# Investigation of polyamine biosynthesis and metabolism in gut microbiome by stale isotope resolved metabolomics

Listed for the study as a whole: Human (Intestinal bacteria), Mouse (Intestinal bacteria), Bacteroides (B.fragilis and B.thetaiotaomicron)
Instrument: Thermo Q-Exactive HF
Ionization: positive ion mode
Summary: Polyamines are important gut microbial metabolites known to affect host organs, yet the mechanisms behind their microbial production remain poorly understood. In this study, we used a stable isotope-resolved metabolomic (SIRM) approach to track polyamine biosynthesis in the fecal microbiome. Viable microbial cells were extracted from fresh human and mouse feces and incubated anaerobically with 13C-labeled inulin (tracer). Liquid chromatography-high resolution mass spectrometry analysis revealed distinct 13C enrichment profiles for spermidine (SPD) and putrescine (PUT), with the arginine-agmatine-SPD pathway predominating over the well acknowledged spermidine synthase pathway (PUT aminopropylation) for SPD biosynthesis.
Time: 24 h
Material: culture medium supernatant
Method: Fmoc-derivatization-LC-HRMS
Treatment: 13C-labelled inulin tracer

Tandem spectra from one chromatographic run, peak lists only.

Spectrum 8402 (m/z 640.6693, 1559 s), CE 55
51.396 : 806 | 90.841 : 859 | 91.637 : 863 | 95.566 : 836 | 102.791 : 890 | 178.599 : 928 | 459.687 : 1000

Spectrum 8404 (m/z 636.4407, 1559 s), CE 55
55.014 : 819 | 158.100 : 956 | 170.917 : 889 | 201.217 : 997 | 209.867 : 1000 | 465.090 : 940

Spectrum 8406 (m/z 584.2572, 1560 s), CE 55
68.075 : 1000 | 244.916 : 908 | 295.822 : 840 | 516.682 : 941

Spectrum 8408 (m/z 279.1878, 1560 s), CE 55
52.532 : 724 | 84.131 : 780 | 92.040 : 759 | 102.881 : 700 | 103.128 : 1000 | 116.266 : 702 | 163.590 : 742 | 208.445 : 763

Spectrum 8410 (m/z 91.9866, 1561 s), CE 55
71.440 : 958 | 75.216 : 952 | 78.143 : 1000

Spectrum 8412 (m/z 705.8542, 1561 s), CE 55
112.939 : 684 | 255.224 : 839 | 329.702 : 923 | 458.104 : 1000 | 616.556 : 783

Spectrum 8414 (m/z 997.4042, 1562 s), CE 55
216.985 : 723 | 273.780 : 757 | 319.280 : 812 | 399.876 : 1000 | 451.225 : 873

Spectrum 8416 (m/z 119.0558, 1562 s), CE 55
52.628 : 842 | 57.353 : 769 | 63.637 : 1000 | 97.967 : 864 | 104.077 : 833

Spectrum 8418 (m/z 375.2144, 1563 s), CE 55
50.040 : 739 | 83.916 : 813 | 147.871 : 1000 | 147.994 : 858 | 199.069 : 949

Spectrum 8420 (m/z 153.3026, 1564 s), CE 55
59.808 : 871 | 77.929 : 914 | 89.684 : 954 | 108.655 : 832 | 116.989 : 893 | 119.555 : 1000

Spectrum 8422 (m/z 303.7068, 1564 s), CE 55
68.338 : 1000 | 73.248 : 732 | 74.646 : 741 | 77.793 : 772 | 87.772 : 792 | 146.495 : 773 | 149.467 : 837 | 191.373 : 910 | 194.858 : 881 | 207.356 : 804 | 224.771 : 900

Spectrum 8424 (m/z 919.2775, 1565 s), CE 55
71.098 : 724 | 217.780 : 829 | 312.190 : 796 | 376.019 : 855 | 549.461 : 924 | 716.305 : 987 | 746.503 : 932 | 756.488 : 1000

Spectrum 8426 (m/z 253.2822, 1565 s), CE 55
61.858 : 824 | 78.912 : 939 | 95.640 : 1000 | 99.775 : 995 | 104.661 : 942 | 147.124 : 912

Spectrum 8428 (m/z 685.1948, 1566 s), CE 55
64.910 : 807 | 161.932 : 916 | 164.890 : 877 | 460.126 : 856 | 592.361 : 920 | 628.722 : 1000

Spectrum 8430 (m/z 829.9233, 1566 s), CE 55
209.828 : 745 | 272.817 : 919 | 395.181 : 841 | 593.757 : 825 | 619.966 : 772 | 666.398 : 1000

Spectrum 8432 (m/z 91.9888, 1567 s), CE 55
59.868 : 815 | 66.033 : 959 | 67.633 : 924 | 74.775 : 1000 | 78.634 : 930

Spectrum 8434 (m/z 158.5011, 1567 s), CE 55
65.100 : 955 | 69.376 : 947 | 75.210 : 856 | 76.757 : 812 | 99.660 : 1000

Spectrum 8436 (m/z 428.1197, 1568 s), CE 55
55.772 : 612 | 63.339 : 775 | 64.012 : 720 | 69.884 : 1000 | 79.319 : 683 | 83.780 : 743 | 197.740 : 755 | 200.529 : 706

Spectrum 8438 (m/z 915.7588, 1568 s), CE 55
69.632 : 675 | 75.727 : 658 | 86.284 : 722 | 87.563 : 708 | 88.033 : 766 | 88.241 : 729 | 101.827 : 734 | 144.524 : 854 | 645.518 : 866 | 684.456 : 1000

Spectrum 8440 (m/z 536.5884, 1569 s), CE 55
54.763 : 620 | 55.434 : 674 | 57.093 : 571 | 59.439 : 681 | 119.092 : 749 | 134.440 : 690 | 178.450 : 735 | 231.689 : 1000 | 237.327 : 813 | 386.694 : 857

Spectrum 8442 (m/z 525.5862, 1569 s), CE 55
73.353 : 944 | 120.288 : 904 | 137.515 : 1000 | 197.501 : 957 | 202.520 : 877 | 280.322 : 962 | 319.786 : 992

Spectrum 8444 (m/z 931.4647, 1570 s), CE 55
120.128 : 913 | 221.090 : 903 | 298.911 : 1000 | 384.083 : 967

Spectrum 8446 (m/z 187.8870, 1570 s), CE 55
55.013 : 596 | 67.704 : 582 | 82.541 : 711 | 118.432 : 1000 | 136.419 : 762 | 150.197 : 905

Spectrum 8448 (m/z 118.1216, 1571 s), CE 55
50.842 : 862 | 80.186 : 836 | 84.097 : 1000 | 101.428 : 946 | 104.720 : 944

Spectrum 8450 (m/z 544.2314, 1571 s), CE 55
58.033 : 673 | 66.976 : 833 | 125.051 : 836 | 351.168 : 751 | 431.694 : 1000

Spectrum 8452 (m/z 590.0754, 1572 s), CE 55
167.864 : 819 | 284.349 : 957 | 393.809 : 960 | 515.403 : 1000

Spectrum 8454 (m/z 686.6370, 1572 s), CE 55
57.968 : 716 | 95.083 : 708 | 102.081 : 724 | 144.170 : 670 | 306.791 : 882 | 450.963 : 1000

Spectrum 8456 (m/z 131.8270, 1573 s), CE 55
50.693 : 749 | 51.703 : 708 | 57.269 : 789 | 57.805 : 806 | 91.673 : 908 | 128.090 : 1000

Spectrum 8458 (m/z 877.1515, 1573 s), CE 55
62.031 : 875 | 70.979 : 910 | 108.845 : 1000 | 401.265 : 997

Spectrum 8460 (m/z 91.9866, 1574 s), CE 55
75.295 : 1000 | 83.281 : 943
